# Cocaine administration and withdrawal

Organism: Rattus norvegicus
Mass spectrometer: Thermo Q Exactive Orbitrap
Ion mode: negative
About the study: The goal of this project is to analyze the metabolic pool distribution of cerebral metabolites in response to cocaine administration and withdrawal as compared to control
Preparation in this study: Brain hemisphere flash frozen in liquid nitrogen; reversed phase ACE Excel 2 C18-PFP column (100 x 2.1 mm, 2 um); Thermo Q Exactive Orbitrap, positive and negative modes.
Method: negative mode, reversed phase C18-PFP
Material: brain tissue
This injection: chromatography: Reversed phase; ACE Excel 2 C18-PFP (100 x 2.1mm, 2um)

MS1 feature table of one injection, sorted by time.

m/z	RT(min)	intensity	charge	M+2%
417.0	0.65	2.4e4	-	-
503.9	0.65	2.4e4	-	-
690.7	0.65	2.4e4	-	-
896.0	0.65	2.4e4	-	-
290.0	0.65	2.3e4	-	-
577.1	0.65	2.3e4	-	-
726.2	0.65	2.3e4	-	-
618.9	0.65	2.3e4	1	-
588.7	0.65	2.3e4	-	-
745.6	0.65	2.3e4	-	-
997.7	0.65	2.3e4	1	-
539.9	0.65	2.2e4	-	-
418.8	0.65	2.2e4	-	-
730.7	0.65	2.2e4	-	-
637.9	0.65	2.2e4	-	-
776.8	0.65	2.2e4	1	-
913.7	0.65	2.2e4	-	-
484.9	0.65	2.2e4	-	-
647.9	0.65	2.1e4	-	-
613.9	0.65	2.1e4	-	-
874.9	0.65	2.1e4	-	-
638.8	0.65	2.0e4	-	-
763.1	0.65	2.0e4	-	-
525.8	0.65	2.0e4	-	-
717.7	0.65	2.0e4	1	-
529.9	0.65	2.0e4	-	-
622.7	0.65	1.9e4	-	-
579.8	0.65	1.9e4	-	-
428.9	0.65	1.9e4	-	-
773.0	0.65	1.9e4	-	-
459.0	0.65	1.9e4	-	-
644.0	0.65	1.9e4	-	-
823.9	0.65	1.9e4	-	-
634.8	0.65	1.8e4	-	-
492.8	0.65	1.8e4	-	-
578.0	0.65	1.8e4	-	-
544.8	0.65	1.7e4	-	-
506.0	0.65	1.7e4	-	-
586.1	0.65	1.7e4	-	-
625.9	0.65	1.7e4	-	-
